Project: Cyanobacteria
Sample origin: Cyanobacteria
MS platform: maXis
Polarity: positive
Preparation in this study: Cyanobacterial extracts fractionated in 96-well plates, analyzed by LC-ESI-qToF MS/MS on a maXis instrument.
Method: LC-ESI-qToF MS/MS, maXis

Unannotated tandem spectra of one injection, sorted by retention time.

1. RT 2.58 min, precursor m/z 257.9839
178.9433: 100; 134.9514: 64; 179.9634: 61; 239.1438: 54; 189.1603: 51; 240.1539: 50; 165.8351: 46; 220.9175: 40; 257.9858: 38; 125.0970: 37; 143.9924: 37; 218.0163: 36; 198.9538: 35; 207.0265: 35; 212.0538: 35; 177.1088: 35; 185.0105: 35; 109.1049: 34; 181.9695: 34; 121.1000: 33; 166.9416: 33; 188.9075: 33; 133.0805: 31; 133.9567: 31; 165.1617: 31; 190.1158: 30; 219.0948: 29; 207.1757: 29; 216.9273: 29; 237.8554: 29; 101.9470: 28; 114.8466: 28; 159.0097: 28; 197.0494: 28; 162.9743: 27; 240.0614: 27

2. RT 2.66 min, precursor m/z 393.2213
149.0220: 100; 167.0317: 35; 285.9583: 29; 113.1319: 27; 150.0240: 26; 316.0878: 26; 309.1652: 26; 342.8701: 24; 346.0802: 23; 175.0587: 23; 324.2428: 23; 226.0112: 22; 313.9718: 21; 361.1964: 20; 350.9214: 20; 157.0807: 19; 253.9327: 19; 285.9246: 19; 347.1214: 19; 258.9620: 18; 377.3312: 18; 160.0355: 18; 185.1136: 18; 333.1735: 18; 365.1942: 17; 373.0789: 17; 390.9721: 17; 159.9801: 17; 266.9074: 17; 335.0835: 17; 267.1481: 16

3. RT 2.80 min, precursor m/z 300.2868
257.2465: 100; 239.2434: 91; 240.9858: 91; 140.1422: 89; 209.1479: 84; 270.1279: 79; 285.1773: 76; 223.9360: 71; 141.1438: 67; 199.0883: 67; 142.1568: 66; 221.0770: 61; 120.0312: 60; 283.1555: 60; 263.7319: 59; 157.0954: 58; 202.0875: 58; 163.1165: 57; 145.1002: 54; 213.1098: 54; 213.0313: 53; 219.2107: 53; 224.1356: 53; 227.1821: 53; 281.2379: 53; 179.9648: 52; 189.0030: 52; 190.1238: 52; 240.8419: 52; 259.0905: 52; 259.1633: 51; 260.0869: 51; 280.1548: 51

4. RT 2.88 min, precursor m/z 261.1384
259.1120: 100; 186.9048: 60; 236.9414: 56; 119.0832: 55; 235.0366: 51; 191.1791: 50; 190.9618: 50; 221.1156: 50; 149.0320: 49; 197.0968: 49; 259.0843: 48; 259.1987: 48; 129.0678: 46; 236.9904: 45; 162.9775: 44; 202.0537: 43; 148.9736: 42; 207.0979: 42; 130.0851: 41; 152.9867: 41; 182.2138: 41; 184.0905: 41; 212.1058: 40; 119.0434: 39; 134.9639: 39; 147.1138: 39; 152.1091: 39; 178.9482: 39; 185.1133: 39; 245.0828: 39; 246.0902: 39; 259.2787: 39; 181.0737: 37; 184.0290: 37; 184.8670: 37; 196.0476: 37

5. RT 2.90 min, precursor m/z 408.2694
390.2436: 100; 372.2343: 54; 391.2500: 36; 373.2354: 35; 319.9812: 9; 374.2347: 9; 358.2176: 9; 393.1078: 9; 373.2979: 7; 333.1479: 7; 154.0867: 7; 337.0901: 7; 157.1031: 7; 177.0260: 7; 328.1067: 7; 372.1375: 7; 225.0755: 6; 223.1091: 6; 328.0670: 6; 376.2917: 6; 406.2520: 6; 182.1549: 6; 279.0770: 6; 289.1441: 6; 372.0914: 6; 406.1415: 6; 335.8087: 6; 365.8789: 6; 159.1023: 6; 93.0642: 6; 97.0046: 6; 143.0864: 6; 199.0775: 6; 245.1120: 6; 321.2357: 6; 357.0999: 6

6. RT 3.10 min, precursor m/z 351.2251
349.1948: 100; 333.2022: 28; 347.1771: 24; 121.1002: 18; 109.1019: 18; 261.1832: 17; 163.0279: 17; 318.2536: 17; 274.0891: 16; 299.1248: 15; 195.1962: 15; 332.1914: 15; 267.0864: 14; 312.0915: 14; 345.1454: 14; 111.1152: 14; 141.0606: 14; 318.8077: 14; 333.2535: 14; 142.0670: 14; 147.0779: 14; 214.9126: 14; 231.8806: 14; 263.0844: 14; 273.9409: 14; 306.1046: 13; 308.2778: 13; 140.9212: 13; 251.1873: 13; 269.1003: 13; 193.1024: 13; 214.0848: 13; 265.9102: 13; 287.1713: 13; 347.2142: 13; 348.1833: 13

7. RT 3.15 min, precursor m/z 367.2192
365.2292: 100; 238.1155: 60; 365.1897: 55; 279.1199: 47; 239.0863: 30; 365.1564: 28; 365.3551: 22; 240.0910: 17; 288.9139: 16; 140.0717: 14; 292.1095: 13; 263.0906: 12; 255.1219: 12; 91.0496: 12; 244.0870: 12; 364.8508: 12; 257.1458: 12; 245.1142: 12; 349.1988: 12; 265.1899: 11; 348.2159: 11; 141.0841: 11; 241.1017: 11; 271.0985: 11; 278.1512: 10; 281.0639: 10; 290.8488: 10; 304.6816: 10; 329.1783: 10; 213.1188: 10; 276.1587: 10; 347.2271: 10; 139.0701: 10; 155.0309: 10; 249.1063: 10; 277.1750: 10

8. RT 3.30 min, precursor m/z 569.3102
442.2127: 100; 443.1902: 99; 551.2846: 97; 523.2499: 97; 483.2139: 58; 552.2786: 54; 226.9504: 50; 524.2562: 50; 567.2860: 49; 331.0980: 41; 474.2028: 41; 402.1828: 40; 332.0983: 38; 489.1457: 36; 444.2010: 35; 387.1397: 34; 401.1665: 34; 491.2741: 33; 444.7737: 32; 511.2395: 31; 546.1297: 31; 476.2292: 30; 505.2727: 30; 157.1003: 29; 318.0788: 29; 454.0390: 29; 521.6204: 29; 511.6680: 29; 140.1069: 28; 393.1979: 28; 341.2093: 27; 530.0544: 27; 173.0758: 26; 473.2370: 26; 175.0926: 26; 420.1855: 26

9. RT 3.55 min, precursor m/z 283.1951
226.1098: 100; 244.0920: 100; 245.7378: 94; 225.1322: 87; 218.1633: 84; 183.9941: 79; 158.9671: 76; 205.1950: 73; 179.1772: 72; 107.0811: 70; 263.0325: 70; 109.0997: 69; 127.0724: 69; 189.1319: 67; 221.1839: 67; 239.2018: 67; 244.9273: 66; 95.0795: 64; 203.0028: 64; 281.1479: 64; 167.1654: 63; 180.0042: 63; 213.0607: 63; 251.1145: 63; 257.0788: 63; 259.0830: 63; 163.0151: 61; 181.1596: 61; 211.1419: 61; 218.0457: 61; 266.2800: 61; 145.0141: 60; 197.0439: 60; 235.2475: 60; 241.0652: 60; 267.2227: 60

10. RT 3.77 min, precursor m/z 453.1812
413.2701: 100; 76.9436: 69; 324.9203: 69; 304.1052: 65; 427.6820: 59; 290.1331: 57; 393.1432: 57; 140.9186: 56; 408.8815: 56; 254.0625: 54; 159.1227: 52; 221.1069: 52; 451.1095: 52; 330.0093: 50; 255.0914: 49; 412.1075: 49; 179.1401: 48; 407.0524: 48; 415.2325: 46; 199.1027: 45; 365.2015: 45; 109.0311: 44; 250.9474: 43; 342.2363: 43; 369.1372: 43; 371.1667: 43; 418.2920: 43; 373.2088: 41; 373.2221: 35

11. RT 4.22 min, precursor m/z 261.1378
184.0266: 100; 259.0799: 100; 259.2822: 78; 176.9803: 59; 197.1306: 57; 180.9428: 53; 242.9504: 53; 259.1773: 47; 163.0126: 46; 227.1406: 46; 241.1204: 45; 187.0575: 44; 134.9514: 42; 231.0810: 42; 160.9785: 41; 217.0360: 41; 107.0843: 40; 222.0047: 39

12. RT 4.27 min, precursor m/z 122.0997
107.0687: 100; 120.0805: 72; 106.0680: 59; 120.0074: 59; 103.9542: 55; 108.0730: 54; 93.0526: 44; 102.0052: 44; 107.0966: 43

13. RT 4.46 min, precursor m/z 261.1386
259.2773: 100; 259.0728: 83; 234.1100: 63; 180.0708: 58; 197.0074: 56; 218.0396: 56; 201.9858: 51; 193.1629: 48; 241.0706: 43; 200.9462: 42; 259.1602: 42; 179.1026: 41; 241.1232: 41; 259.1146: 40; 151.1044: 39; 163.9820: 38; 200.1232: 38; 179.9507: 37; 140.9185: 36

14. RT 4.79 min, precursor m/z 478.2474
360.1606: 100; 211.9815: 97; 383.4487: 97; 418.8827: 88; 391.6729: 87; 332.9991: 83; 250.1882: 82; 320.3838: 78; 177.1161: 77; 226.9457: 75; 380.8498: 75; 418.0033: 75; 475.1927: 75; 165.0544: 73; 363.0104: 73; 366.9420: 73; 417.9260: 73; 435.8582: 73; 304.9320: 72; 406.1417: 70; 309.1029: 68; 325.0963: 68; 329.1676: 67; 412.9809: 67; 476.3344: 67; 241.0772: 65; 344.8446: 65; 423.2035: 65; 265.9458: 63; 392.9067: 63; 312.2496: 62; 290.1502: 60; 363.8565: 60; 400.2151: 60; 410.1666: 60; 468.3625: 60

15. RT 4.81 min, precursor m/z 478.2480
434.0477: 100; 423.0308: 91; 298.0614: 89; 475.2092: 89; 212.7556: 88; 393.1704: 86; 369.1425: 83; 401.2304: 83; 225.0693: 82; 399.0725: 80; 459.2832: 79; 369.9709: 77; 129.9897: 74; 158.9619: 71; 415.2483: 71; 337.1591: 70; 467.7588: 70; 408.3058: 68; 259.9426: 67; 321.0034: 64; 395.8387: 61; 456.5192: 59; 213.0663: 58; 280.1949: 58; 391.1642: 58

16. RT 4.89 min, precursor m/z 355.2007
325.1777: 100; 353.2812: 50; 229.0822: 49; 234.0369: 44; 279.1694: 44; 349.0480: 44; 353.2161: 43; 288.9257: 41; 327.1810: 41; 107.0842: 40; 132.0263: 38; 313.1995: 38; 265.1249: 37; 337.2542: 37; 324.2854: 36; 182.0846: 35; 183.0988: 35; 158.9594: 34; 245.1015: 33; 147.0415: 32; 158.0674: 32; 159.9723: 32; 199.1531: 32; 261.1892: 32; 353.1897: 32; 229.2087: 31; 314.1053: 31; 187.0573: 30; 220.9368: 30; 141.1265: 29; 149.0587: 29; 147.9963: 28; 301.9051: 28; 307.1914: 28; 326.1758: 28; 304.9281: 28

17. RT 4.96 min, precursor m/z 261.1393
259.2773: 100; 150.9529: 85; 226.1937: 73; 179.1455: 67; 259.0669: 67; 188.1834: 58; 143.9902: 54; 235.0431: 54; 220.9561: 52; 179.9631: 49; 191.1134: 49; 97.9912: 48; 195.1516: 48; 259.2119: 44; 242.0670: 43; 259.1305: 43; 180.9457: 32

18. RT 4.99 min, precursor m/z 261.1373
259.0806: 100; 252.0397: 74; 234.0830: 72; 212.1091: 55; 204.1388: 53; 231.1325: 53; 169.0467: 52; 258.2906: 51; 202.1191: 49; 259.3047: 49; 249.0877: 48; 179.9617: 47; 229.9359: 47; 255.8169: 47; 162.9720: 45; 170.9462: 45; 238.2549: 45; 213.1539: 44; 259.1111: 44; 259.2771: 44; 180.9777: 43; 178.9884: 42; 234.1835: 41; 141.0700: 40; 229.0765: 40

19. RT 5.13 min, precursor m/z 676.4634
359.1411: 100; 399.2676: 91; 522.1346: 91; 569.9281: 89; 149.0247: 87; 251.0954: 82; 155.9973: 78; 596.1126: 78; 498.3093: 76; 674.9538: 76; 396.8176: 75; 257.0978: 71; 282.9771: 71; 538.2888: 71; 601.2648: 71; 614.7655: 71; 107.9717: 69; 427.2627: 69; 608.8187: 69; 226.9484: 67; 613.3648: 67; 640.4322: 67; 158.9594: 65; 357.2200: 65; 398.2661: 65; 447.9319: 65; 540.1281: 65; 601.4064: 65; 608.8826: 64; 635.1295: 64; 649.0486: 64; 674.5247: 64

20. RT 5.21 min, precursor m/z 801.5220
201.1299: 100; 672.8052: 87; 357.1489: 84; 676.4651: 84; 199.0803: 74; 269.9496: 74; 716.5277: 72; 547.2056: 68; 517.8010: 66; 751.5918: 66; 761.4234: 66; 464.7726: 65; 798.4672: 65; 371.1630: 62; 534.8454: 62; 552.7693: 62; 134.0120: 60; 247.0219: 60; 330.8705: 60; 721.8973: 59; 476.9296: 57; 375.1884: 56; 703.7722: 56; 446.9472: 54; 454.7890: 54; 707.7006: 54; 797.5412: 54; 226.9486: 53; 397.0916: 51

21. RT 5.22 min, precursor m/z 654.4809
250.1779: 100; 476.3453: 46; 363.2632: 45; 251.1842: 21; 222.1849: 13; 477.3433: 11; 364.2677: 11; 637.4399: 7; 66.9749: 6; 638.4334: 6; 252.1825: 6; 364.3577: 5; 611.2203: 5; 479.3624: 5; 612.2322: 5; 95.0834: 5; 223.1869: 5; 489.3668: 5; 543.9561: 5; 449.1632: 4; 244.1439: 4; 288.9242: 4; 142.0859: 4; 483.1347: 4; 510.8589: 4; 251.0274: 4; 365.2679: 4; 398.2625: 4; 522.8539: 4; 68.9553: 4; 465.1331: 4; 557.2001: 4; 397.0916: 4; 366.2597: 4; 423.1788: 4; 443.1306: 4

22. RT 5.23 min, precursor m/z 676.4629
427.2675: 100; 346.7242: 95; 428.2758: 56; 507.4497: 53; 309.0185: 51; 307.2018: 50; 602.7493: 45; 642.4938: 44; 558.8498: 43; 151.1117: 42; 429.2472: 41; 520.9073: 41; 304.1918: 40; 655.4022: 39; 315.1892: 37; 328.1245: 36; 363.2526: 36; 445.7357: 36; 514.1520: 36; 107.9654: 36; 468.2800: 36; 528.7222: 36; 207.1008: 35; 242.9283: 35; 327.0474: 35; 401.0490: 35; 648.6582: 35; 341.2058: 34; 570.3842: 34; 150.9674: 33; 326.2344: 33; 560.8229: 33; 673.4268: 33; 272.1583: 32; 536.5262: 32; 555.4955: 32

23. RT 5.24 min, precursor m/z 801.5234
797.5447: 100; 479.2573: 67; 710.8165: 67; 760.3959: 65; 798.5043: 63; 133.0850: 60; 602.8323: 60; 279.0102: 58; 691.4182: 58; 711.1084: 55; 718.9531: 55; 268.9561: 54; 730.2466: 54; 799.5662: 54; 326.8638: 53; 787.4088: 51; 223.0941: 50; 277.2146: 50; 243.1331: 46; 361.1504: 46; 506.9253: 46; 677.4379: 45

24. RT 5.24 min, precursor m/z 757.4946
167.0624: 100; 200.9604: 82; 753.5402: 75; 270.8723: 73; 493.1378: 73; 577.2304: 73; 132.9909: 72; 153.0606: 72; 155.0640: 70; 394.8575: 70; 350.8724: 67; 233.1943: 65; 488.9612: 65; 500.1502: 65; 625.0029: 65; 671.5402: 65; 165.0874: 60; 738.2390: 60; 598.7833: 58

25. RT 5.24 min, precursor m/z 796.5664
277.2079: 100; 233.1881: 94; 635.7465: 74; 294.1470: 66; 742.2624: 65; 233.2308: 64; 740.4307: 62; 782.9305: 62; 133.0874: 60; 779.4927: 59; 246.9246: 57; 411.8567: 56; 179.1160: 55; 642.7461: 54; 234.1831: 52; 422.8959: 52; 676.4178: 52; 794.4502: 52; 173.0969: 50; 677.3862: 50; 226.9574: 49; 520.9255: 49; 543.2455: 49; 794.7588: 49; 357.1372: 48; 690.9944: 48; 739.4021: 48; 118.0834: 46; 313.3016: 46; 301.1758: 44; 551.7678: 44; 689.5146: 44

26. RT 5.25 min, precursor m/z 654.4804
250.1794: 100; 363.2618: 78; 476.3448: 42; 364.2657: 33; 477.3511: 26; 251.1801: 25; 222.1829: 16; 252.1855: 8; 638.4344: 8; 620.5775: 7; 374.2479: 7; 563.2340: 7; 637.4204: 7; 275.1209: 6; 365.3191: 6; 533.2213: 6; 86.0938: 6; 314.2747: 6; 460.7946: 6; 223.1879: 5; 478.3410: 5; 307.0030: 5; 159.0071: 5; 196.1340: 5; 95.0794: 5; 289.2454: 5; 574.6559: 5; 637.4789: 5; 279.9019: 5; 479.3531: 5; 652.2875: 5; 608.2231: 5; 365.2640: 5; 109.1082: 4; 576.8145: 4; 621.3908: 4

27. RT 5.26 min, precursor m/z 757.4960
754.5302: 100; 753.5146: 86; 679.6883: 52; 319.1734: 46; 708.3616: 46; 676.4553: 43; 672.8666: 41; 755.3952: 39; 681.2978: 36; 669.7211: 34; 133.0965: 32; 398.2463: 31; 712.1228: 31; 277.2147: 30; 134.9999: 29; 303.1791: 29; 405.0390: 29; 692.4196: 29; 121.0650: 28; 147.9964: 28; 279.7189: 28; 555.8569: 28; 708.7330: 28; 755.0217: 27; 284.8853: 26; 532.1787: 26; 586.9736: 26; 602.0656: 26; 749.4648: 26; 755.5139: 26; 291.1917: 26; 495.0979: 26; 638.8116: 26; 399.8047: 25; 606.8022: 25; 678.9517: 25

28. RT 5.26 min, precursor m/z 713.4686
616.8203: 100; 633.9164: 94; 593.3074: 92; 668.4289: 92; 391.0740: 85; 424.9696: 85; 560.8703: 81; 709.5081: 81; 321.6744: 79; 400.1073: 79; 177.1080: 77; 227.1224: 77; 373.1554: 75; 681.9473: 75; 559.7208: 74; 588.7059: 74; 667.4156: 74; 192.1078: 72; 262.1004: 72; 241.0399: 70; 331.2215: 70; 493.7570: 70; 544.8008: 70; 628.7555: 70; 596.0641: 68; 671.4196: 60

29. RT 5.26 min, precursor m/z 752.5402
133.0827: 100; 735.4833: 100; 233.1901: 92; 321.2390: 91; 103.0552: 71; 523.2996: 71; 625.9639: 68; 437.1593: 66; 635.7718: 59; 688.7357: 56; 637.3285: 55; 646.3743: 54; 121.0606: 53; 736.4742: 52; 332.9479: 48; 226.9695: 47; 418.1535: 46; 457.1917: 46; 516.7278: 46; 677.9822: 46; 710.3871: 46; 449.9055: 45; 477.7990: 45; 710.7585: 45; 714.6851: 45; 217.0358: 44; 233.2339: 44; 623.7748: 44; 692.3908: 44; 709.3530: 44; 739.9275: 44; 178.1345: 41; 453.3273: 41; 709.1357: 41; 277.2203: 40

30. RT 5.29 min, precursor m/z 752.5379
233.1903: 100; 133.1006: 69; 217.0449: 54; 735.4988: 54; 76.8791: 51; 155.0668: 51; 233.2190: 49; 680.3536: 49; 219.1023: 47; 133.0819: 46; 738.5486: 46; 693.4200: 45; 148.0862: 44; 569.3115: 43; 578.9254: 41; 652.9497: 41; 708.3614: 41; 165.0877: 40; 277.2133: 38; 563.8681: 37; 565.8359: 37; 629.0508: 37; 685.0390: 37; 275.2238: 36; 478.2304: 36; 710.9876: 36; 711.3910: 36; 247.1999: 35; 507.4102: 35; 736.4940: 28; 748.9283: 26

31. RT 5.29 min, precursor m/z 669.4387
251.0800: 100; 165.1082: 94; 512.4980: 93; 648.4413: 93; 528.5126: 91; 613.0504: 91; 142.0172: 87; 254.9645: 87; 532.8683: 81; 649.3590: 80; 652.7869: 80; 199.0945: 78; 667.2377: 78; 209.1110: 76; 357.1454: 76; 666.9332: 76; 667.3213: 76; 332.8503: 74; 441.0385: 74; 547.1967: 74; 232.0806: 72; 508.9447: 72; 517.9417: 72; 326.8788: 70; 331.9395: 69; 623.2687: 69; 644.0396: 69; 274.1385: 67; 376.8907: 67; 391.1965: 67; 519.1336: 67; 666.4294: 52

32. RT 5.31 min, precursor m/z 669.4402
666.4637: 100; 649.4146: 79; 667.2350: 71; 202.1049: 70; 486.0791: 68; 243.1148: 65; 226.9487: 64; 639.2398: 62; 234.1956: 60; 625.0485: 60; 228.1466: 59; 607.9554: 57; 139.1171: 54; 165.1209: 54; 241.0679: 54; 612.1141: 54; 567.8732: 53; 633.2907: 48; 287.1374: 47; 452.7982: 47; 640.3221: 47; 467.1400: 46; 667.4807: 46; 667.7813: 46; 283.9626: 45; 494.9523: 45; 603.9918: 45; 466.8885: 44; 573.7839: 44; 648.4404: 44; 658.2084: 44; 371.0557: 43; 463.2465: 43; 532.3215: 43; 557.8676: 43; 575.7402: 43

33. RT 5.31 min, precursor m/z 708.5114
277.2148: 100; 233.1892: 98; 226.9487: 74; 691.4587: 72; 121.0625: 53; 177.1122: 50; 133.0838: 50; 253.1435: 50; 463.8293: 50; 530.7660: 48; 147.0875: 47; 500.8143: 47; 619.7109: 47; 669.9071: 45; 149.0941: 44; 178.1187: 44; 290.1333: 44; 128.9505: 42; 172.1035: 42; 234.1924: 42; 547.1732: 41; 48.9610: 40; 165.0939: 40; 222.0492: 40; 318.1647: 39; 622.4340: 39; 647.4380: 39; 321.2037: 38; 661.7773: 38; 692.4734: 38; 693.4617: 38; 134.0812: 37; 131.0632: 36; 498.6964: 36; 600.6069: 36; 638.2036: 36

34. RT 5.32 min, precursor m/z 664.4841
647.4274: 100; 209.1196: 98; 143.0817: 88; 135.0833: 86; 151.0336: 85; 133.0808: 83; 121.0607: 76; 148.0837: 76; 233.1796: 75; 147.0754: 73; 134.0881: 71; 165.0876: 71; 639.7230: 71; 561.1536: 70; 134.9977: 68; 230.1078: 68; 235.1926: 68; 580.1182: 68; 321.2429: 66; 558.1403: 64; 395.8513: 63; 211.1246: 61; 406.8680: 61; 458.8874: 61; 572.8403: 61; 238.8666: 59; 547.1918: 59; 648.4259: 59

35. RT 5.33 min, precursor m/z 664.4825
647.4355: 100; 133.0846: 89; 277.2080: 87; 233.1903: 82; 158.0200: 57; 646.9216: 57; 147.0811: 52; 232.1685: 51; 350.1537: 51; 177.1267: 50; 277.1562: 50; 121.0651: 49; 155.0642: 49; 177.1002: 49; 321.2429: 49; 569.2305: 48; 194.1214: 47; 535.3162: 46; 357.1402: 45; 359.2094: 45; 264.1539: 43; 275.2336: 42; 605.2986: 42; 605.4357: 41; 653.2077: 41; 226.9577: 40; 278.2232: 40; 119.0805: 39; 214.1196: 39; 237.1440: 39; 435.2100: 39; 500.1553: 39; 242.1538: 38; 304.1991: 38; 520.2224: 38; 561.7997: 38

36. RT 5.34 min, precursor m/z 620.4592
604.3917: 100; 255.1742: 85; 233.1933: 79; 415.1476: 74; 222.1411: 73; 481.0897: 73; 279.0870: 69; 491.2796: 64; 221.1347: 63; 317.1537: 63; 559.3700: 62; 243.1148: 60; 295.1620: 59; 248.1524: 58; 540.8691: 58; 192.8867: 56; 356.9046: 56; 553.1813: 55; 290.7777: 53; 352.1939: 53; 145.0621: 52; 493.1297: 51; 149.0929: 49; 165.0935: 49; 385.2592: 49; 452.7812: 49; 603.3992: 42

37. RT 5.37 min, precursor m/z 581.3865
301.1695: 100; 458.2014: 78; 303.1345: 75; 302.1772: 74; 173.0396: 71; 375.2118: 71; 541.6565: 71; 500.0932: 68; 579.3607: 68; 215.0760: 67; 388.1086: 64; 468.8064: 64; 243.1225: 63; 265.2485: 61; 263.1360: 59; 200.1011: 58; 261.9428: 58; 288.9108: 55; 155.0641: 54; 568.8224: 54; 186.0871: 53; 469.2374: 53; 207.1041: 51; 279.1938: 51; 578.4331: 51; 230.1109: 50; 393.0528: 49; 525.2280: 49; 201.1187: 47; 284.8454: 47; 481.1335: 47; 509.2635: 47; 204.2156: 46; 240.0986: 46; 508.1682: 46; 539.6711: 46

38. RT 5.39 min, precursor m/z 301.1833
299.1658: 100; 189.9539: 60; 183.0746: 44; 246.1560: 43; 281.1387: 37

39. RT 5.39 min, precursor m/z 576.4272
559.3833: 100; 321.1320: 52; 560.3855: 51; 177.1112: 46; 573.3330: 39; 121.0650: 30; 301.1765: 29; 303.3074: 29; 135.0785: 26; 233.1924: 25; 559.2171: 25; 320.1342: 24; 107.0884: 23; 560.3095: 23; 147.0777: 22; 149.1317: 22; 133.0871: 22; 165.0900: 21; 279.1899: 21; 515.2178: 21; 319.1236: 20; 447.2590: 20; 277.2133: 20; 288.1633: 20; 347.0580: 19; 463.6703: 19; 193.1215: 18; 437.1427: 18; 243.1177: 18; 251.1712: 18; 263.1325: 18; 295.1625: 18; 320.2161: 18; 365.2812: 18; 437.2717: 18; 234.1923: 17

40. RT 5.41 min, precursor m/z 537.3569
279.1907: 100; 280.1938: 25; 535.3831: 3; 247.1517: 3; 407.9922: 2; 199.0856: 2; 426.2134: 2; 219.0429: 2; 465.2430: 2; 263.1388: 2; 498.2513: 2; 217.0679: 2; 222.1734: 2; 301.1705: 2; 213.9621: 2; 265.1595: 2; 195.0846: 2; 279.8052: 2; 130.0397: 2; 140.0669: 2; 251.2373: 2; 303.1408: 2; 184.1127: 2; 207.0693: 2; 241.1077: 2; 497.9803: 2; 145.0020: 2; 186.7851: 2; 280.2749: 2; 318.0470: 2; 331.1588: 2; 218.0749: 2; 267.1457: 2; 219.1696: 2; 506.3652: 2; 287.1572: 2
